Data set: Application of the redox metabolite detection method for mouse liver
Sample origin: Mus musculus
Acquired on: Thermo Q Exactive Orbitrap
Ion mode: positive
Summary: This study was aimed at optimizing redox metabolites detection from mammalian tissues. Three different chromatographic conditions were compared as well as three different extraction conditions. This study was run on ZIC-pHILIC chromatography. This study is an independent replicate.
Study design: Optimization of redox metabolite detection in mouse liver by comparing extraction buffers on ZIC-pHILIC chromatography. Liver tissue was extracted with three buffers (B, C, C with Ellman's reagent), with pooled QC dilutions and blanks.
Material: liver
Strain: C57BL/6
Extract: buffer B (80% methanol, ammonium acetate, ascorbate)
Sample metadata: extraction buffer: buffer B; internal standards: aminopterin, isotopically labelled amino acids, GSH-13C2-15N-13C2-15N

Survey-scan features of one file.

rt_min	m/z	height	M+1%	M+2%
1.77	658.540	8.2e5	27	-
1.77	838.557	8.0e5	35	-
1.77	610.539	7.6e5	43	16
1.77	784.512	6.8e5	66	-
1.77	636.555	5.8e5	39	-
1.77	634.540	5.4e5	45	-
1.77	625.518	5.0e5	28	-
1.77	902.394	4.6e5	61	-
1.77	930.425	4.6e5	-	-
1.77	885.366	4.0e5	63	-
1.77	684.555	3.0e5	-	-
1.77	608.524	2.7e5	-	-
1.77	660.555	2.5e5	-	-
1.77	576.465	2.2e5	-	-
1.80	764.521	6.7e6	46	-
1.80	740.522	2.9e6	48	-
1.80	766.535	2.9e6	45	-
1.80	768.553	2.6e6	45	26
1.80	84.283	1.8e6	-	-
1.80	86.950	1.2e6	-	-
1.80	738.506	7.0e5	47	-
1.80	854.567	6.2e5	53	-
1.80	762.506	5.1e5	53	-
1.80	860.612	2.6e5	53	-
1.80	84.946	2.2e5	-	-
1.82	806.568	6.3e7	50	29
1.82	834.599	8.6e6	52	21
1.82	832.584	8.0e6	52	-
1.82	830.568	2.6e6	54	-
1.82	89.618	2.0e6	-	-
1.82	89.617	1.8e6	-	-
1.82	716.521	9.4e5	42	21
1.82	536.165	6.1e5	-	-
1.82	814.558	6.0e5	52	-
1.82	796.582	5.9e5	-	-
1.82	870.547	5.4e5	-	-
1.82	778.536	5.4e5	-	-
1.82	610.183	5.3e5	50	45
1.82	820.583	5.0e5	57	28
1.82	90.066	4.3e5	-	-
1.82	537.166	4.2e5	56	-
1.82	856.578	3.2e5	43	-
1.82	92.733	2.4e5	-	-
1.82	714.505	2.3e5	60	-
1.85	782.568	5.4e7	50	-
1.85	810.599	1.6e7	48	25
1.85	86.952	1.7e6	-	-
1.85	86.950	1.5e6	-	-
1.85	184.073	1.1e6	-	-
1.85	89.730	9.2e5	-	-
1.85	89.728	8.6e5	-	-
1.85	87.063	8.1e5	-	-
1.85	87.062	6.9e5	-	-
1.85	87.399	5.6e5	-	-
1.85	754.537	5.4e5	65	-
1.85	87.398	4.1e5	-	-
1.85	84.620	3.9e5	-	-
1.85	816.572	3.7e5	64	-
1.85	828.550	3.5e5	-	-
1.85	89.842	3.5e5	-	-
1.85	788.542	3.4e5	66	-
1.85	87.287	3.2e5	-	-
1.85	84.619	3.0e5	-	-
1.85	772.547	2.9e5	54	-
1.85	684.201	2.8e5	71	51
1.85	768.589	2.7e5	61	-
1.85	798.597	2.5e5	50	-
1.85	89.840	2.5e5	-	-
1.87	758.568	9.3e7	47	-
1.87	760.582	3.8e7	41	11
1.87	784.582	2.5e7	44	-
1.87	786.599	2.2e7	48	17
1.87	756.552	9.1e6	46	-
1.87	780.552	7.4e6	56	-
1.87	804.552	3.2e6	48	-
1.87	84.285	3.2e6	-	-
1.87	84.284	2.6e6	-	-
1.87	84.396	1.4e6	-	-
1.87	84.395	1.2e6	-	-
1.87	772.583	9.5e5	52	-
1.87	744.554	9.2e5	42	-
1.87	790.559	8.6e5	59	-
1.87	87.176	6.4e5	-	-
1.87	846.547	5.6e5	49	-
1.87	794.566	4.4e5	61	-
1.87	902.537	3.4e5	56	-
1.87	84.507	3.4e5	-	-
1.87	878.535	2.8e5	-	-
1.87	844.531	2.8e5	-	-
1.87	87.509	2.7e5	-	-
1.87	84.061	2.6e5	-	-
1.87	87.285	2.4e5	-	-
1.87	84.059	2.3e5	-	-
1.87	87.173	2.3e5	-	-
1.87	759.499	2.2e5	-	-
1.87	86.728	2.1e5	-	-
1.90	732.553	5.3e6	48	-
1.90	734.568	3.0e6	36	-
1.90	730.537	1.0e6	47	-
1.90	87.511	3.0e5	-	-
1.90	125.000	2.9e5	-	-
1.90	818.592	2.6e5	-	-
1.90	874.577	2.4e5	-	-
1.90	779.540	2.4e5	-	-
1.92	393.285	3.5e6	27	-
1.92	376.259	1.4e6	30	-
1.92	746.568	6.0e5	51	-
1.92	90.065	3.2e5	-	-
1.92	797.586	3.0e5	-	-
1.92	774.561	2.8e5	-	-
1.95	449.348	1.9e6	32	-
1.95	703.574	1.8e6	49	14
1.95	421.317	1.2e6	25	-
1.95	84.509	1.0e6	-	-
1.95	763.593	8.4e5	17	-
1.95	304.175	6.7e5	-	-
1.95	84.507	4.2e5	-	-
1.95	794.601	4.2e5	-	-
1.95	87.174	2.9e5	-	-
1.95	871.551	2.7e5	-	-
1.95	606.376	2.3e5	-	-
1.97	676.417	3.6e5	-	-
1.97	583.323	3.6e5	-	-
1.97	580.360	3.6e5	-	-
1.97	332.206	2.3e5	-	-
2.00	594.376	3.1e5	-	-
2.00	369.351	2.3e5	-	-
2.02	526.292	4.8e5	-	-
2.02	601.335	3.1e5	-	-
2.05	568.339	1.0e6	44	-
2.05	482.324	9.8e5	31	-
2.05	546.355	4.4e5	-	-
2.05	636.386	4.1e5	-	-
2.05	552.402	2.7e5	-	-
2.05	650.401	2.6e5	-	-
2.07	524.371	1.3e7	29	5
2.07	520.340	3.8e6	32	-
2.07	544.340	1.3e6	37	-
2.07	480.308	7.6e5	29	-
2.07	426.357	6.3e5	46	-
2.07	502.293	4.7e5	-	-
2.07	428.373	3.4e5	-	-
2.07	228.196	3.3e5	-	-
2.07	361.273	2.9e5	-	-
2.07	731.605	2.4e5	46	-
2.10	522.355	4.4e6	29	-
2.10	454.292	1.3e6	-	-
2.10	464.282	4.4e5	-	-
2.10	510.355	4.3e5	-	-
2.10	400.342	4.1e5	-	-
2.12	74.096	1.0e7	-	-
2.12	240.105	2.7e6	-	-
2.12	113.060	5.7e5	-	-
2.12	219.123	2.8e5	-	-
2.12	500.303	2.5e5	-	-
2.15	496.339	2.8e7	28	5
2.15	127.012	3.1e6	11	-
2.15	115.054	4.8e5	-	-
2.15	613.350	4.1e5	-	-
2.15	478.293	2.3e5	-	-
2.17	240.083	1.4e6	-	-
2.17	813.682	6.7e5	-	-
2.17	152.026	4.4e5	-	-
2.17	116.062	4.1e5	-	-
2.17	240.194	3.2e5	-	-
2.17	250.118	2.6e5	-	-
2.17	547.358	2.5e5	-	-
2.17	141.010	2.2e5	-	-
2.20	238.099	6.5e8	14	33
2.20	220.088	2.7e6	15	39
2.20	239.097	2.3e6	-	-
2.20	240.086	1.5e6	-	-
2.20	494.324	8.0e5	-	-
2.20	241.093	7.2e5	-	-
2.20	163.031	6.6e5	-	-
2.20	414.131	6.4e5	-	-
2.20	237.196	3.8e5	-	-
2.20	455.296	3.5e5	-	-
2.20	168.039	2.3e5	-	-
2.22	125.015	1.2e7	8	31
2.22	235.090	7.5e5	-	-
2.22	166.042	5.9e5	-	-
2.22	251.112	5.9e5	-	-
2.22	115.054	4.9e5	-	-
2.22	128.062	3.9e5	-	-
2.22	151.031	3.2e5	-	-
2.22	239.997	3.2e5	-	-
2.22	129.070	2.8e5	-	-
2.22	165.028	2.2e5	-	-
2.25	249.115	1.7e6	-	-
2.25	238.002	9.3e5	-	-
2.25	189.047	5.7e5	-	-
2.25	184.073	4.6e5	-	-
2.25	238.141	4.1e5	-	-
2.25	518.322	4.0e5	-	-
2.25	191.043	2.7e5	-	-
2.25	226.180	2.7e5	-	-
2.27	207.057	1.5e7	14	31
2.27	179.062	5.0e6	11	27
2.27	256.091	1.7e6	-	-
2.27	165.010	3.5e5	-	-
2.27	244.190	3.4e5	-	-
2.27	300.289	2.2e5	-	-
2.29	224.083	7.0e7	14	31
2.29	240.079	2.9e6	16	-
2.29	533.325	1.0e6	28	-
2.29	222.068	1.0e6	-	-
2.29	480.278	4.7e5	-	-
2.29	814.686	3.6e5	-	-
2.29	343.295	3.3e5	-	-
2.29	516.299	3.2e5	-	-
2.29	165.047	2.7e5	-	-
2.29	785.649	2.6e5	-	-
2.32	400.115	4.6e5	-	-
2.32	225.081	2.8e5	-	-
2.32	498.288	2.5e5	-	-
2.34	74.096	9.8e6	-	-
2.34	254.094	4.6e6	18	-
2.34	224.075	4.6e5	-	-
2.34	206.073	4.1e5	-	-
2.34	226.076	2.9e5	-	-
2.37	787.664	4.3e5	45	-
2.37	230.066	4.1e5	-	-
2.37	253.100	3.1e5	-	-
2.37	344.227	2.9e5	-	-
2.37	220.108	2.4e5	-	-
2.39	218.066	7.5e5	-	-
2.39	281.134	2.3e5	-	-
2.42	300.201	2.7e5	-	-
2.44	235.100	2.1e6	11	29
2.44	430.126	1.4e6	19	32
2.44	400.152	6.2e5	25	20
2.44	192.160	4.2e5	-	-
2.44	416.111	4.1e5	-	-
2.44	231.170	2.6e5	-	-
2.44	172.133	2.6e5	-	-
2.44	236.139	2.2e5	-	-
2.47	414.131	1.8e6	30	31
2.47	239.148	7.4e5	-	-
2.47	288.217	6.9e5	-	-
2.47	265.110	4.3e5	-	-
2.47	357.103	4.1e5	-	-
2.47	222.097	3.0e5	-	-
2.47	284.197	2.8e5	-	-
2.49	74.096	8.6e6	-	-
2.49	386.136	2.5e5	28	31
2.54	242.075	1.0e6	-	-
2.54	209.073	3.7e5	16	33
2.54	226.099	2.9e5	-	-
2.57	74.096	8.0e6	-	-
2.57	237.105	1.3e6	-	-
2.59	195.123	1.9e6	9	-
2.59	544.457	7.3e5	-	-
2.62	221.111	1.2e8	13	5
2.64	222.109	7.9e5	-	-
2.67	221.106	1.0e6	-	-
2.69	252.078	2.6e5	-	-
2.74	74.096	7.6e6	-	-
2.79	572.488	2.9e5	-	-
2.87	127.050	2.8e5	-	-
2.89	151.096	2.4e6	7	-
2.89	168.123	6.5e5	-	-
2.89	400.115	4.6e5	21	-
2.94	260.185	2.7e6	15	-
2.97	74.096	7.2e6	-	-
3.09	130.159	1.2e6	-	-
3.12	74.096	7.1e6	-	-
3.12	430.126	8.0e5	22	32
3.12	123.050	2.7e5	-	-
3.14	155.081	3.7e5	-	-
3.22	123.055	4.8e7	6	-
3.22	124.052	3.4e5	-	-
3.22	148.043	2.4e5	-	-
3.24	153.066	7.6e5	8	-
3.24	545.461	3.0e5	-	-
3.32	246.170	2.0e6	13	-
3.34	74.096	6.7e6	-	-
3.34	192.087	1.5e6	8	-
3.37	250.093	8.4e6	10	1
3.37	136.062	3.0e5	-	-
3.49	311.164	3.1e5	-	-
3.52	74.097	5.3e6	-	-
3.57	354.156	3.4e5	-	-
3.62	239.175	2.3e5	-	-
3.64	413.138	2.4e5	15	-
3.67	185.092	3.5e6	9	-
3.67	207.074	3.5e5	-	-
3.67	167.082	2.2e5	-	-
3.77	74.096	5.7e6	-	-
3.77	130.159	1.3e6	-	-
3.80	113.071	1.2e6	6	-
3.90	232.154	1.5e7	12	1
3.92	74.097	5.1e6	-	-
3.92	144.982	7.7e5	6	48
3.92	150.113	2.8e5	-	-
3.97	74.096	5.3e6	-	-
4.15	268.104	7.0e6	10	1
4.15	180.087	3.8e5	-	-
4.15	251.077	3.0e5	-	-
4.15	134.027	2.6e5	-	-
4.15	137.046	2.2e5	-	-
4.20	74.096	4.2e6	-	-
4.20	276.180	3.1e5	-	-
4.27	74.096	4.6e6	-	-
4.27	220.118	1.1e6	9	-
4.30	157.170	2.4e5	-	-
4.42	464.373	2.2e5	-	-
4.52	136.062	9.2e5	7	-
4.65	166.086	2.4e6	-	-
4.65	217.082	3.1e5	-	-
4.65	407.269	2.6e5	-	-
4.68	74.096	3.6e6	-	-
4.68	436.342	3.1e5	-	-
4.70	114.066	7.5e5	4	-
4.78	218.139	4.6e6	11	1
4.80	74.096	3.9e6	-	-
4.80	141.066	7.7e5	9	-
4.85	413.137	5.6e5	18	-
4.88	166.086	7.3e6	10	-
4.88	120.081	4.4e6	8	-
4.90	176.114	1.1e6	-	-
4.90	129.105	5.2e5	-	-
4.95	158.118	4.9e6	8	-
4.95	289.040	2.3e5	-	-
4.98	201.087	2.1e5	-	-
5.05	276.180	4.2e5	15	-
5.18	74.097	3.7e6	-	-
5.20	182.104	8.5e5	7	-
5.20	138.043	2.5e5	-	-
5.23	137.046	1.7e7	6	-
5.23	159.028	1.4e6	-	-
5.33	159.028	1.4e6	7	-
5.33	175.002	2.4e5	-	-
5.38	144.102	4.4e6	-	-
5.38	132.102	2.0e6	-	-
5.50	132.102	3.8e6	-	-
5.50	262.165	4.1e5	-	-
5.50	808.582	2.3e5	-	-
5.53	86.096	1.2e6	6	-
5.55	144.102	8.5e6	8	-
5.55	124.087	4.7e5	9	-
5.55	168.077	2.6e5	-	-
5.58	133.105	2.5e5	-	-
5.60	139.119	4.7e5	-	-
5.63	758.568	1.4e6	42	-
5.63	806.569	7.4e5	50	-
5.63	782.569	7.2e5	48	-
5.63	784.583	3.4e5	-	-
5.63	496.340	3.0e5	-	-
5.63	810.600	2.6e5	-	-
5.70	198.087	1.9e6	8	-
5.73	219.097	8.8e5	10	-
5.75	162.076	1.3e6	6	-
5.83	141.066	2.8e5	-	-
5.83	399.250	2.5e5	-	-
5.85	74.096	4.0e6	-	-
5.85	758.569	1.7e6	42	-
5.85	238.099	1.5e6	14	30
5.85	130.159	1.2e6	-	-
5.85	782.568	8.2e5	47	-
5.85	806.569	7.6e5	57	-
5.85	760.584	7.6e5	45	-
5.85	496.340	7.0e5	-	-
5.85	786.600	4.7e5	43	-
5.85	784.581	4.0e5	-	-
5.85	810.598	2.7e5	54	-
5.88	204.123	4.9e7	10	1
5.88	314.146	9.5e5	18	-
5.88	332.096	2.6e5	19	-
5.90	269.088	9.3e6	10	2
5.90	291.070	7.3e6	10	1
5.90	138.043	4.6e5	-	-
5.90	313.052	3.9e5	11	-
5.90	150.058	3.1e5	-	-
5.93	137.046	3.1e7	5	-
5.93	559.150	1.3e6	25	6
5.93	537.168	2.8e5	-	-
5.95	74.096	4.2e6	-	-
5.98	132.102	2.8e6	-	-
5.98	307.044	2.6e6	11	8
5.98	758.568	1.0e6	54	-
5.98	130.050	9.2e5	-	-
5.98	114.091	8.2e5	-	-
5.98	782.569	5.7e5	50	-
5.98	806.569	5.4e5	54	-
5.98	496.340	5.0e5	-	-
5.98	784.583	3.1e5	-	-
5.98	379.238	2.3e5	30	-
6.00	150.058	1.0e6	-	-
6.05	118.052	3.3e5	-	-
6.05	118.095	2.7e5	-	-
6.08	150.058	1.7e6	8	6
6.10	118.086	1.8e8	0	-
6.10	119.090	1.1e7	2	-
6.10	130.050	1.9e6	-	-
6.10	235.165	7.7e5	14	8
6.10	133.032	3.8e5	-	-
6.10	257.147	3.4e5	-	-
6.13	172.060	8.1e5	-	-
6.13	156.072	5.6e5	-	-
